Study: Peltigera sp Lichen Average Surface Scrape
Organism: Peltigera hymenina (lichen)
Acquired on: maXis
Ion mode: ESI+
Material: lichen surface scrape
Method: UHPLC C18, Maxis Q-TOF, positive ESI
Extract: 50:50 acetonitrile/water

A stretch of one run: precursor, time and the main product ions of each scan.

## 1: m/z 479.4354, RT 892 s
strong (>30%): 479.439
medium (5-30%): 208.949 226.924 230.836 239.153 246.922 249.757 251.178 304.135 319.923 321.323 322.338 391.162 421.361 441.329 461.089 461.200 461.423 462.433 463.418 463.459 476.120
weak (<5%): 126.114 171.017 173.072 195.156 255.875 276.312 321.049 323.332 339.253 349.338 399.221 424.395 433.657 459.329

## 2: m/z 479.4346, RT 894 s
strong (>30%): 479.440
medium (5-30%): 99.061 146.986 149.093 168.068 176.990 218.207 247.110 251.164 257.159 302.859 321.325 322.327 323.157 327.868 368.068 385.944 389.809 406.307 413.755 414.261 421.358 422.360 428.063 441.275 453.195 459.411 460.279 461.426 462.059 462.428 463.387 465.364 476.312 477.059 477.419

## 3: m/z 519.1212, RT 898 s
strong (>30%): 337.068
medium (5-30%): 92.969 171.953 186.969 190.161 204.181 226.223 237.868 243.134 256.748 260.920 263.237 264.906 265.966 303.067 312.234 334.176 335.772 336.363 336.662 337.121 338.068 405.858 410.245 422.227 428.714 433.295 434.306 441.442 457.195 465.154 465.192 477.964 478.804 496.955 517.258

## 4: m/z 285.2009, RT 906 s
strong (>30%): 285.202
medium (5-30%): 103.957 132.106 133.083 170.952 177.111 187.167 193.117 195.125 213.923 246.721 251.916 262.033 283.168

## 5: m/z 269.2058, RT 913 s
strong (>30%): 269.207
medium (5-30%): 47.062 65.954 83.902 146.097 217.789 223.198 225.948 251.193 253.020 255.038 255.171 264.798 267.170
weak (<5%): 90.974 98.974 126.908 147.813 152.114 217.185 257.006 267.113

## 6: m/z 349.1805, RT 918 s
strong (>30%): 349.183
medium (5-30%): 176.128
weak (<5%): 192.140 198.154 202.200 213.138 249.248 257.121 265.878 269.980 275.195 279.161 299.908 306.158 307.909 315.029 317.936 319.183 320.147 330.092 333.274 338.890 340.225 342.814 345.939 346.294 347.186 347.250

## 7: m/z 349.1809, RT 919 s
strong (>30%): 349.182
medium (5-30%): 277.080
weak (<5%): 48.898 140.897 206.033 226.903 228.741 251.089 281.908 293.203 305.751 313.258 321.398 322.763 331.249 335.253 347.120

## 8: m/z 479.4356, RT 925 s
strong (>30%): 479.438
medium (5-30%): 97.045 125.103 151.123 155.023 277.191 293.206 321.330 322.320 353.249 399.295 419.375 421.361 422.360 433.721 453.286 461.429 462.430 463.438 472.914 477.420
weak (<5%): 158.961 166.093 186.073 198.900 225.143 226.141 263.186 266.191 301.062 341.685 412.826 420.774 460.292 469.881 477.328

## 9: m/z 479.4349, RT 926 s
strong (>30%): 421.354 461.427 479.439
medium (5-30%): 101.055 103.056 110.105 125.107 131.866 182.814 198.888 244.883 271.001 274.920 303.968 321.325 322.322 373.340 397.234 398.112 422.362 423.377 424.388 435.033 440.429 441.282 460.716 462.430 463.427 464.444 470.141 477.283 477.319 477.427

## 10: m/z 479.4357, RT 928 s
strong (>30%): 461.421 479.438
medium (5-30%): 113.042 195.191 214.920 225.134 257.315 321.324 322.305 322.332 351.106 366.884 405.360 417.223 421.354 422.347 460.305 461.284 462.428 463.385 463.425 466.213 472.456 477.186
weak (<5%): 173.077 208.181 226.139 269.136 281.263 371.013 418.924 423.364 424.384 441.461 455.476 476.107

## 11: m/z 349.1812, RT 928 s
strong (>30%): 349.180
medium (5-30%): 205.256 289.172 311.871 330.156 347.131 347.357
weak (<5%): 281.898 282.941 310.127

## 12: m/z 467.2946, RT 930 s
strong (>30%): 467.297
weak (<5%): 155.010 187.059 227.930 263.243 266.902 284.189 307.229 307.704 328.276 346.791 354.367 363.352 367.057 370.259 376.857 380.921 389.075 393.867 394.152 404.032 405.225 415.052 417.228 420.218 422.031 433.156 436.934 437.221 449.268 455.673 461.452 464.266 464.785 465.257 465.300
